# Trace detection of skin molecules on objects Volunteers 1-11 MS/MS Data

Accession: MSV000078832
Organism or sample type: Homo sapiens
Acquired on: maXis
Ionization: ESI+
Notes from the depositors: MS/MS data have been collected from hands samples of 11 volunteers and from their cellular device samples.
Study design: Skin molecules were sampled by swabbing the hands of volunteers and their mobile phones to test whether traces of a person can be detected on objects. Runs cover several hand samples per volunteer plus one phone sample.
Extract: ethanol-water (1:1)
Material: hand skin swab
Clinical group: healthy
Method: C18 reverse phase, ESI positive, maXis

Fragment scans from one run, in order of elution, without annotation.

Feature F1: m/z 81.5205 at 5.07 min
moz: [79.018,79.518]
height: [1000,216]

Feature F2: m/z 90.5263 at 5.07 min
moz: [88.023,79.018,90.523,88.136]
height: [1000,888,224,71]

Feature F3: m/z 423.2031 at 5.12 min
moz: [421.277,331.216,135.059,137.096,421.248,140.076,331.115,370.983,267.287,142.939,251.119,383.011,192.876,405.003]
height: [1000,770,705,656,656,623,623,623,541,492,475,475,459,442]

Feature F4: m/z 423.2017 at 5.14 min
moz: [423.200,313.144,358.852,263.031,134.938,233.041,329.369,327.895,155.137,311.323,421.244,288.919,253.992,313.197]
height: [1000,201,201,165,139,139,129,126,120,120,120,117,113,113]

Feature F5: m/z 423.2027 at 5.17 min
moz: [423.205,294.178,338.880,307.113,419.874,282.039,252.002,373.058,391.473,154.096,210.947,274.225,197.084,269.026]
height: [1000,271,271,267,257,224,205,195,195,190,186,181,176,171]

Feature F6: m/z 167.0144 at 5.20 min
moz: [143.998,84.959,141.053,125.969,125.989,162.004,124.840,145.080]
height: [1000,762,410,385,369,369,221,180]

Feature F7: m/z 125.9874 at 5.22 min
moz: [87.064,111.995,97.991,84.959]
height: [1000,940,860,820]

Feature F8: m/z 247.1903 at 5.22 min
moz: [135.054,163.110,229.181,158.044,230.184,204.075,136.052,155.143,159.983,90.976,95.089,160.081,229.264,109.923]
height: [1000,426,395,364,341,333,310,287,287,279,264,140,78,47]

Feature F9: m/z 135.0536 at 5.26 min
moz: [135.053,115.570,77.862]
height: [1000,239,216]

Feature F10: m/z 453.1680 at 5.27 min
moz: [453.169,339.862,259.102,327.877,370.884,205.127,392.884,451.216,371.965,363.892,428.851,209.031,325.889,318.836]
height: [1000,218,193,166,142,136,130,130,127,124,124,121,121,118]

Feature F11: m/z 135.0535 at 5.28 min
moz: [135.053,121.512,109.976,98.592]
height: [1000,287,279,162]

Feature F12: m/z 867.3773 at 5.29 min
moz: [453.169,454.173,455.173,424.804,130.040,480.170,456.173,702.209,265.178,865.448,623.271,454.269,463.311,498.294]
height: [1000,393,296,135,126,120,106,106,102,102,99,95,95,95]
